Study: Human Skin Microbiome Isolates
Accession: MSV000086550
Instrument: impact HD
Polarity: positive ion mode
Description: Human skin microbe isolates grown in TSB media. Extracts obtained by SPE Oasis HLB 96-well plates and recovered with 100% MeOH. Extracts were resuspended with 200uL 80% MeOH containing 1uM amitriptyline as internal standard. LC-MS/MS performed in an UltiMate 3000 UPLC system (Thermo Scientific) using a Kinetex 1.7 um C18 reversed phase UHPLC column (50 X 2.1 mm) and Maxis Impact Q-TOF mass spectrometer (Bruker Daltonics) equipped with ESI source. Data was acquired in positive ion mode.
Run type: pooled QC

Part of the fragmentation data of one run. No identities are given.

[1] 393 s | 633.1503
#m/e	int
73.0117	4
149.0200	3
167.0326	3
223.0455	15
224.0475	6
225.0281	10
226.0263	5
227.0231	6
266.9843	4
268.9814	3
281.0376	3
283.0355	4
284.9969	10
285.9971	6
286.9942	11
299.0495	12
300.0494	9
301.0474	13
355.0603	15
356.0609	15
357.0587	29
358.0592	8
359.0185	4
360.0208	4
361.0177	8
373.0898	5
431.0820	3
633.1500	100

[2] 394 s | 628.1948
#m/e	int
73.0117	9
149.0198	7
167.0326	8
223.0458	52
224.0465	12
225.0258	31
226.0260	7
266.9845	14
281.0375	16
284.9962	48
285.9969	13
286.9943	7
297.0699	5
299.0495	54
300.0502	17
301.0472	8
303.0077	6
341.0070	8
355.0605	100
356.0613	41
357.0584	22
358.0589	5
359.0192	26
360.0201	10
361.0174	6
371.0921	16
372.0931	7
429.0818	8

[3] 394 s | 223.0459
#m/e	int
73.0118	6
91.0249	2
118.9692	1
132.9870	3
136.9833	1
150.9998	7
152.9785	1
162.9454	2
164.9612	3
169.0120	11
170.0132	2
170.9926	2
178.9429	2
178.9782	1
180.9583	3
189.0018	2
190.9805	67
191.9809	7
192.9779	6
194.9746	3
196.9560	5
198.9702	2
207.0129	61
208.0132	6
208.9928	100
209.9933	12
210.9900	10
214.9673	4

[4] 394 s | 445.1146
#m/e	int
73.0115	28
91.0249	11
147.0408	24
149.0203	61
150.0216	11
167.0323	63
168.0329	10
169.0308	4
207.0135	13
223.0445	8
225.0256	70
226.0253	15
227.0243	8
266.9872	4
284.9939	9
299.0483	13
324.9759	22
325.9779	6
326.9720	5
341.0074	30
342.0090	10
342.9878	26
343.9903	8
344.9820	6
359.0195	100
360.0194	34
361.0165	22
362.0155	4

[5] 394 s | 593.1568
#m/e	int
73.0117	21
91.0252	8
147.0406	8
149.0202	25
167.0324	27
221.0669	23
225.0253	9
239.0784	59
240.0786	14
266.9849	32
267.9852	8
281.0371	17
284.9958	100
285.9969	27
286.9937	17
299.0493	63
300.0500	21
301.0478	8
303.0082	12
344.9651	11
355.0599	99
356.0603	41
357.0577	20
400.9769	13
415.0304	7
418.9888	22
419.9899	10
420.9871	7

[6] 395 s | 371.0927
#m/e	int
73.0116	26
74.0127	3
91.0255	11
149.0199	10
150.9991	4
167.0328	13
169.0121	7
225.0250	6
250.9516	4
265.0038	6
266.9848	43
267.9851	10
268.9653	42
269.9644	9
270.9625	5
281.0372	12
283.0182	17
284.0178	5
284.9967	100
285.9968	23
286.9940	14
287.9945	2
299.0490	42
300.0490	13
301.0464	6
303.0073	12
304.0086	2
355.0602	6

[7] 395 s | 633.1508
#m/e	int
73.0119	3
167.0324	3
223.0458	13
224.0468	6
225.0304	8
225.0367	8
226.0267	4
227.0227	4
266.9858	3
268.9806	3
281.0379	3
283.0356	3
284.9967	10
285.9973	6
286.9947	9
299.0502	11
300.0501	7
301.0476	12
355.0602	15
356.0610	13
357.0588	26
358.0589	7
359.0187	4
360.0195	3
361.0172	7
373.0891	4
431.0806	3
633.1498	100

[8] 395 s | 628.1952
#m/e	int
73.0116	9
149.0201	7
167.0327	8
223.0459	51
224.0468	11
225.0258	31
226.0264	6
266.9848	11
281.0374	15
284.9964	46
285.9974	12
286.9943	7
297.0692	5
299.0497	55
300.0505	17
301.0474	9
341.0081	7
355.0604	100
356.0614	38
357.0583	21
358.0594	6
359.0193	25
360.0196	10
361.0178	5
371.0925	16
372.0929	7
373.0794	5
429.0825	8

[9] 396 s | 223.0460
#m/e	int
73.0115	5
91.0245	2
118.9690	1
132.9863	3
149.0192	1
150.9998	7
154.9942	2
162.9473	1
164.9630	3
169.0131	9
170.9910	3
178.9424	2
180.9588	2
189.0001	3
190.9805	67
191.9812	9
192.9780	5
194.9750	2
196.9561	9
197.9559	1
198.9715	2
207.0132	67
208.0136	5
208.9928	100
209.9933	11
210.9906	9
212.9874	1
214.9680	3

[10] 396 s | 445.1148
#m/e	int
73.0117	32
91.0257	14
147.0404	26
148.0414	6
149.0201	61
150.0217	9
151.0175	6
167.0324	64
168.0335	12
169.0289	7
207.0139	17
223.0446	8
225.0250	76
226.0258	16
227.0185	9
239.0772	8
284.9987	7
299.0497	12
324.9753	25
325.9734	8
341.0080	36
342.0079	13
342.9894	23
343.9900	9
344.9862	7
359.0195	100
360.0184	34
361.0173	26

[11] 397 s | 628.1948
#m/e	int
73.0119	13
149.0201	7
167.0327	9
207.0136	7
223.0458	56
224.0471	13
225.0260	38
226.0261	7
266.9847	16
281.0375	17
284.9966	53
285.9966	14
286.9940	7
297.0699	6
299.0494	62
300.0504	18
301.0479	9
303.0078	6
341.0075	8
355.0605	100
356.0612	43
357.0586	22
359.0194	28
360.0199	10
361.0182	6
371.0921	17
372.0930	7
429.0819	8

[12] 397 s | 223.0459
#m/e	int
73.0115	5
91.0258	1
118.9691	1
132.9868	5
136.9857	1
149.0195	1
150.9988	7
152.9801	1
162.9468	2
164.9617	3
169.0125	10
170.9911	2
176.9633	2
178.9434	3
180.9594	3
189.0004	4
190.9806	61
191.9816	6
192.9773	6
194.9767	2
196.9548	6
198.9692	3
207.0136	61
208.0137	6
208.9927	100
209.9939	11
210.9902	8
214.9656	2

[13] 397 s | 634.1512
#m/e	int
73.0117	3
223.0457	11
224.0471	6
225.0399	8
226.0268	5
227.0225	5
268.9821	2
281.0387	2
283.0382	3
284.0359	2
284.9969	6
285.9953	5
286.9952	9
287.9942	5
299.0490	8
300.0497	8
301.0476	11
302.0467	6
355.0603	7
356.0606	12
357.0595	17
358.0593	16
359.0566	6
360.0205	5
361.0173	6
362.0183	5
373.0891	3
634.1511	100

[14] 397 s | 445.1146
#m/e	int
73.0120	38
74.0124	8
91.0255	17
147.0411	25
149.0203	76
150.0210	10
151.0180	12
167.0315	82
168.0318	9
207.0111	16
208.0203	10
225.0252	85
226.0261	11
227.0213	9
239.0783	7
266.9875	8
281.0328	6
284.9989	17
299.0502	24
324.9767	24
325.9756	19
341.0071	40
342.0091	12
342.9882	37
343.9850	15
359.0201	100
360.0212	45
361.0151	20

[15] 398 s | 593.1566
#m/e	int
73.0114	22
147.0408	10
149.0204	36
167.0326	40
221.0691	16
225.0266	12
239.0790	56
240.0789	14
266.9823	16
268.9726	12
281.0384	18
284.9964	100
285.9974	23
286.9954	17
299.0488	79
300.0516	19
301.0483	9
303.0082	16
309.3114	15
310.2979	53
311.3090	14
327.3250	14
344.9692	10
355.0595	81
356.0621	35
357.0598	22
400.9796	15
418.9871	34

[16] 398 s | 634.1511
#m/e	int
73.0112	6
149.0216	4
167.0335	4
223.0459	16
224.0463	6
225.0267	10
225.0417	12
226.0393	7
227.0235	7
268.9771	4
283.0390	4
284.9946	12
286.0017	4
286.9940	11
287.9976	5
288.9922	4
299.0506	7
300.0499	12
301.0482	14
302.0463	9
355.0610	10
356.0608	15
357.0584	21
358.0600	15
359.0583	5
361.0172	10
362.0202	6
634.1517	100

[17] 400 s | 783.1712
#m/e	int
194.9823	3
223.0465	7
224.0460	5
225.0294	4
226.0252	3
227.0208	3
281.0446	2
284.9967	4
286.9922	2
299.0470	7
300.0500	6
301.0487	6
355.0609	11
356.0583	5
357.0583	10
358.0600	2
359.0172	3
360.0191	2
361.0182	2
371.0962	2
373.0901	2
429.0861	3
430.0832	3
431.0795	4
523.4709	2
537.4847	14
538.4855	7
783.1715	100

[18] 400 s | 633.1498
#m/e	int
73.0117	4
149.0193	4
208.0161	4
223.0442	15
224.0477	7
225.0262	9
225.0583	4
227.0246	6
281.0392	4
283.0397	4
284.9947	10
285.9967	7
286.9948	12
299.0483	16
300.0513	7
301.0480	14
302.0476	5
355.0611	13
356.0591	18
357.0590	37
359.0172	9
360.0208	6
361.0230	8
362.0228	4
372.0897	5
373.0883	7
431.0780	5
633.1497	100

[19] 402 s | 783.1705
#m/e	int
95.0534	2
194.9820	3
223.0459	7
224.0454	4
225.0414	4
284.9962	2
285.9980	2
286.9942	2
299.0469	6
299.2488	2
300.0513	4
301.0471	4
355.0601	12
356.0599	6
357.0597	14
358.0543	3
359.0205	5
360.0208	2
361.0121	2
372.0947	3
430.0828	3
431.0818	5
432.0802	2
523.4577	2
537.4835	14
538.4872	6
781.1986	2
783.1690	100

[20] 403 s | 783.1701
#m/e	int
184.0531	3
194.9798	5
198.9538	2
223.0450	5
224.0475	3
225.0323	2
226.0271	2
281.0356	2
284.9964	3
286.9967	3
299.0533	7
300.0510	4
301.0467	4
342.0120	2
355.0599	14
356.0593	8
357.0593	11
359.0184	3
361.0160	4
430.0836	3
431.0764	5
432.0844	2
537.4818	24
538.4879	10
539.4877	2
781.2089	5
781.4972	2
783.1702	100

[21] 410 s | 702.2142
#m/e	int
73.0116	6
149.0206	7
167.0327	9
223.0459	44
224.0456	9
225.0255	20
266.9847	7
281.0378	16
284.9959	32
285.9980	8
297.0693	10
299.0494	52
300.0493	12
301.0466	6
341.0079	11
355.0601	100
356.0612	36
357.0587	20
359.0191	46
360.0180	15
361.0174	11
371.0923	20
372.0924	8
373.0780	8
429.0829	21
430.0837	12
431.0804	7
445.1151	6

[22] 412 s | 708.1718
#m/e	int
223.0457	6
224.0467	4
225.0412	4
227.0241	3
281.0365	2
284.9970	4
285.9970	3
286.9945	5
287.9944	2
299.0509	6
300.0506	5
301.0469	7
302.0484	3
355.0602	7
356.0614	10
357.0585	15
358.0582	10
359.0189	4
359.0557	3
360.0190	4
361.0178	7
362.0175	5
363.0142	2
373.0900	4
374.0884	2
431.0801	4
432.0807	3
708.1714	100

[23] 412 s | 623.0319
#m/e	int
125.9648	4
269.9219	5
287.9338	6
289.9306	7
290.9149	4
291.9249	4
329.9460	4
331.9430	12
333.9396	4
351.9512	8
353.9452	4
373.9566	4
393.9633	22
395.9613	5
413.9702	13
415.9663	14
455.9823	20
457.9789	7
475.9886	24
477.9849	38
540.0039	100
541.0053	8
558.0151	34
623.0315	87

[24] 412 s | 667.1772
#m/e	int
73.0119	9
147.0405	8
149.0198	21
167.0324	21
207.0122	5
221.0657	11
225.0252	28
226.0255	5
239.0788	24
240.0785	6
266.9836	6
281.0368	6
284.9965	19
285.9959	5
299.0495	16
300.0507	5
341.0081	27
342.0085	12
342.9973	8
355.0603	23
356.0606	9
357.0585	6
359.0192	100
360.0191	33
361.0168	19
418.9883	7
429.0818	17
430.0835	9

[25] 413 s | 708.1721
#m/e	int
73.0120	2
223.0460	6
224.0462	3
225.0427	4
226.0281	2
227.0236	2
284.9967	4
285.9966	3
286.9943	4
299.0500	6
300.0504	6
301.0473	8
302.0484	3
343.0059	2
355.0603	7
356.0614	10
357.0583	14
358.0588	9
359.0193	3
359.0561	4
360.0189	5
361.0177	8
362.0188	4
373.0902	3
374.0907	2
431.0795	3
432.0810	3
708.1711	100

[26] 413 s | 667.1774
#m/e	int
73.0120	11
147.0405	8
149.0201	21
167.0327	22
207.0136	5
221.0667	11
225.0255	28
226.0268	7
239.0783	28
240.0792	6
266.9846	6
281.0366	5
284.9963	22
285.9970	5
299.0492	19
300.0503	6
341.0078	29
342.0079	10
342.9971	7
355.0600	25
356.0606	9
357.0586	5
359.0195	100
360.0204	36
361.0176	21
418.9880	7
429.0824	18
430.0825	10

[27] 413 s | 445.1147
#m/e	int
73.0120	29
91.0247	10
147.0407	23
149.0202	53
150.0208	12
167.0326	61
168.0348	8
169.0309	6
207.0130	17
223.0467	9
225.0251	67
226.0263	17
227.0206	6
239.0788	5
266.9848	5
284.9967	10
299.0484	14
324.9746	25
325.9759	7
326.9693	4
341.0079	34
342.0077	7
342.9895	26
343.9888	10
344.9843	7
359.0192	100
360.0195	36
361.0174	20

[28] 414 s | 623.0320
#m/e	int
269.9234	5
287.9343	4
289.9305	8
290.9145	5
291.9276	4
311.9363	4
329.9482	4
331.9432	14
333.9398	5
351.9496	11
353.9466	6
373.9555	5
393.9631	24
395.9606	5
413.9705	16
415.9657	15
455.9822	21
457.9774	6
475.9890	24
477.9845	43
478.9849	4
540.0040	100
541.0055	9
558.0152	34
623.0317	89

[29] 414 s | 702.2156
#m/e	int
73.0117	9
149.0201	9
167.0325	10
223.0460	43
224.0468	9
225.0258	21
266.9845	10
281.0377	15
284.9967	34
285.9968	9
297.0697	9
299.0494	52
300.0503	13
301.0476	8
341.0076	15
342.0085	5
355.0604	100
356.0612	37
357.0583	21
359.0194	45
360.0197	16
361.0175	9
371.0923	20
372.0933	8
373.0822	6
429.0826	21
430.0835	9
431.0814	6

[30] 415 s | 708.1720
#m/e	int
73.0119	2
167.0323	2
223.0458	6
224.0463	4
225.0392	4
227.0235	2
283.0364	2
284.9967	4
285.9965	4
286.9949	5
299.0500	6
300.0498	5
301.0473	6
302.0490	3
343.0056	2
355.0599	8
356.0609	10
357.0586	14
358.0592	9
359.0191	4
359.0562	3
360.0199	5
361.0172	7
362.0180	4
373.0910	3
431.0804	3
432.0811	3
708.1713	100

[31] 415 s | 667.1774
#m/e	int
73.0116	12
147.0408	8
149.0202	21
167.0327	22
207.0134	6
221.0664	11
225.0251	29
226.0257	6
239.0783	26
240.0792	6
266.9851	6
284.9967	21
285.9974	5
299.0492	18
300.0491	5
341.0080	30
342.0083	10
342.9979	7
355.0606	24
356.0608	9
357.0583	6
359.0194	100
360.0199	35
361.0173	19
418.9889	6
429.0816	16
430.0829	9
431.0797	5

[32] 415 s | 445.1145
#m/e	int
73.0115	30
91.0247	12
147.0408	19
148.0417	5
149.0201	63
150.0212	10
167.0327	74
168.0330	10
169.0297	5
207.0126	12
223.0465	9
225.0250	70
226.0258	18
227.0214	8
239.0790	6
281.0382	5
284.9966	11
299.0493	11
324.9754	19
325.9788	6
341.0076	29
342.0084	11
342.9887	26
343.9893	9
344.9851	5
359.0193	100
360.0186	29
361.0176	19

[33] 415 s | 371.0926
#m/e	int
73.0120	21
91.0247	8
147.0408	3
149.0188	6
167.0330	11
169.0112	7
225.0253	9
248.9723	3
250.9545	4
265.0080	5
266.9843	37
267.9871	9
268.9636	39
269.9647	10
270.9615	8
281.0370	13
282.0388	4
283.0166	25
284.0164	4
284.9961	100
285.9980	19
286.9945	19
299.0495	38
300.0490	11
301.0475	5
303.0065	10
355.0594	7
368.4152	2

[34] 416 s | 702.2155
#m/e	int
73.0117	9
149.0199	10
167.0328	11
223.0459	44
224.0466	10
225.0261	22
266.9844	11
281.0378	16
284.9965	38
285.9968	9
286.9948	6
297.0698	8
299.0494	56
300.0500	14
301.0474	8
341.0079	14
355.0605	100
356.0612	38
357.0587	20
359.0195	48
360.0200	17
361.0178	9
371.0923	21
372.0933	8
373.0790	5
429.0825	20
430.0835	10
431.0815	5

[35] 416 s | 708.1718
#m/e	int
167.0325	2
223.0464	6
224.0476	4
225.0400	4
227.0244	2
284.9964	4
285.9962	3
286.9942	5
299.0505	5
300.0509	5
301.0481	7
302.0474	3
343.0058	2
355.0607	8
356.0615	10
357.0585	14
358.0591	10
359.0202	4
359.0550	3
360.0194	4
361.0177	7
362.0184	4
372.0934	2
373.0902	3
374.0894	2
431.0798	3
432.0817	3
708.1712	100

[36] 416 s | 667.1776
#m/e	int
73.0117	10
91.0254	6
147.0406	7
149.0202	19
167.0330	20
207.0126	6
221.0668	10
225.0249	27
226.0262	6
239.0780	28
240.0791	7
266.9854	6
284.9965	21
285.9971	5
299.0490	19
341.0071	27
342.0078	10
342.9971	7
355.0600	26
356.0609	9
357.0590	6
359.0193	100
360.0192	35
361.0172	21
418.9893	7
429.0817	18
430.0834	8
431.0799	5

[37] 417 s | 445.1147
#m/e	int
73.0117	38
74.0123	4
91.0262	13
147.0398	25
148.0433	5
149.0203	65
150.0210	11
167.0324	72
168.0329	11
169.0303	6
207.0130	12
223.0462	7
225.0252	77
226.0254	11
239.0782	7
284.9982	9
285.9945	4
299.0502	13
324.9764	24
325.9745	7
341.0082	31
342.0083	9
342.9882	27
343.9892	11
344.9847	8
359.0188	100
360.0193	44
361.0174	14

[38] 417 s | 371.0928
#m/e	int
73.0122	23
91.0255	10
149.0204	13
150.0231	4
167.0333	12
169.0140	5
225.0256	8
250.9507	5
265.0049	8
266.0071	3
266.9843	47
267.9851	7
268.9648	37
269.9646	8
270.9615	6
281.0340	15
282.0387	4
283.0163	17
284.0143	4
284.9968	100
285.9963	15
286.9947	12
299.0488	52
300.0495	7
301.0474	3
303.0090	10
304.0070	4
355.0596	6

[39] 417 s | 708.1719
#m/e	int
73.0117	3
223.0465	7
224.0472	5
225.0408	5
227.0228	3
283.0358	3
284.9963	5
285.9973	4
286.9947	5
299.0506	7
300.0502	7
301.0476	8
302.0476	3
343.0070	2
355.0605	8
356.0619	11
357.0589	17
358.0600	11
359.0210	3
359.0558	4
360.0190	5
361.0176	8
362.0175	5
373.0907	4
374.0911	3
431.0808	4
432.0822	3
708.1723	100

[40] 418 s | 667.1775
#m/e	int
73.0117	12
91.0248	6
147.0411	8
149.0203	18
167.0329	23
221.0666	12
225.0256	30
239.0784	31
240.0787	7
281.0377	5
283.2492	5
284.9964	24
285.9972	5
299.0497	20
341.0077	26
342.0086	10
342.9982	7
355.0597	23
356.0611	9
359.0192	100
360.0201	34
361.0175	20
418.9904	7
429.0826	15
430.0823	9
495.2628	7
496.2666	8
552.3309	6

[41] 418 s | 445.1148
#m/e	int
73.0119	35
91.0271	10
147.0409	26
149.0206	52
150.0187	13
167.0319	79
168.0360	19
169.0303	11
207.0146	15
208.0143	8
223.0443	7
225.0259	100
226.0237	12
227.0197	9
239.0782	7
240.0789	8
284.9951	19
299.0498	16
324.9760	25
325.9778	9
341.0099	49
342.0084	10
342.9892	32
343.9872	10
344.9852	12
359.0202	79
360.0212	33
361.0161	16

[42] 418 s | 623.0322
#m/e	int
269.9226	5
287.9353	5
289.9300	7
290.9146	5
291.9246	4
309.9411	4
311.9361	4
331.9444	14
351.9498	10
352.9340	4
353.9460	6
373.9548	5
391.9676	4
393.9624	24
395.9597	5
413.9702	17
415.9657	15
455.9826	20
457.9794	7
475.9901	25
477.9847	38
478.9858	4
540.0038	100
541.0043	9
558.0150	34
623.0320	85

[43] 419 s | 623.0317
#m/e	int
125.9641	5
269.9222	6
274.9182	4
287.9339	5
289.9300	10
290.9134	4
291.9278	5
311.9359	5
329.9469	5
331.9440	14
333.9402	4
349.9550	4
351.9506	11
352.9365	4
353.9464	5
373.9547	5
393.9627	25
395.9592	4
413.9709	18
415.9658	15
455.9827	21
457.9773	7
475.9884	25
477.9851	40
540.0032	100
541.0067	10
558.0146	34
623.0322	91

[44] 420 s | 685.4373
#m/e	int
73.0116	1
149.0197	2
167.0337	3
194.9813	3
223.0472	5
224.0458	1
225.0254	3
239.0788	1
284.9955	5
285.9969	2
297.2722	2
299.0492	5
311.2820	2
355.0607	10
356.0575	3
357.0612	2
359.0182	10
360.0203	2
361.0162	3
371.0899	2
415.0310	1
429.0822	2
431.0731	1
510.4571	2
565.5175	1
587.5059	1
683.6396	1
685.4369	100

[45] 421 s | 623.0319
#m/e	int
125.9637	5
269.9229	5
274.9182	4
287.9355	5
289.9298	8
290.9135	4
291.9268	5
311.9356	4
329.9474	5
331.9427	14
333.9399	5
349.9543	4
351.9506	10
353.9458	5
373.9557	4
393.9635	22
395.9590	5
413.9707	16
415.9657	15
455.9830	22
457.9786	7
475.9895	27
477.9849	42
478.9834	3
540.0037	100
541.0062	9
558.0143	32
623.0317	80

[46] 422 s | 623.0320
#m/e	int
125.9641	5
269.9235	4
287.9355	4
289.9308	9
290.9143	5
291.9259	4
311.9380	4
329.9484	5
331.9434	14
333.9373	5
351.9502	9
353.9460	4
373.9552	4
393.9628	23
395.9594	5
413.9699	18
415.9655	14
455.9825	20
457.9790	7
475.9893	23
477.9850	40
478.9876	4
540.0038	100
541.0087	9
558.0151	35
559.0177	4
623.0314	80

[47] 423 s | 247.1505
#m/e	int
83.0260	5
98.0295	2
107.0304	9
120.0532	7
124.0589	100
125.0637	5
148.0626	24
154.0486	7
165.0906	11

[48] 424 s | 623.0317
#m/e	int
125.9635	4
269.9222	4
287.9359	5
289.9305	8
290.9157	4
291.9253	4
311.9375	4
329.9487	5
331.9428	15
333.9405	4
349.9558	5
351.9509	10
352.9371	4
353.9459	5
373.9557	4
391.9693	4
393.9629	28
395.9579	5
413.9702	14
415.9655	16
455.9823	22
457.9788	8
475.9886	26
477.9850	43
540.0038	100
541.0075	9
558.0148	35
623.0319	87

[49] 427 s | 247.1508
#m/e	int
83.0263	2
98.0299	2
107.0304	10
120.0512	5
124.0592	100
125.0580	3
148.0621	24
154.0485	8
165.0901	14
206.1218	3

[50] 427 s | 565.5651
#m/e	int
109.0718	2
281.2798	18
282.2659	100
283.2693	23
284.2734	2
299.2923	13
300.2975	4
309.3152	16
310.2995	98
311.3021	27
312.3079	2
327.3255	17
328.3301	3
565.5649	5

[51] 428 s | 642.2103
#m/e	int
73.0113	12
167.0326	10
223.0476	24
225.0256	15
237.0623	85
238.0650	23
239.0749	11
255.2187	8
266.9860	10
281.0379	12
283.2494	35
284.9961	44
285.9960	13
297.0731	6
299.0483	56
300.0490	19
301.0471	9
311.2827	8
341.0050	8
355.0593	100
356.0599	31
357.0559	16
358.0566	9
359.0203	20
360.0187	10
371.0899	20
373.0775	6
429.0834	12
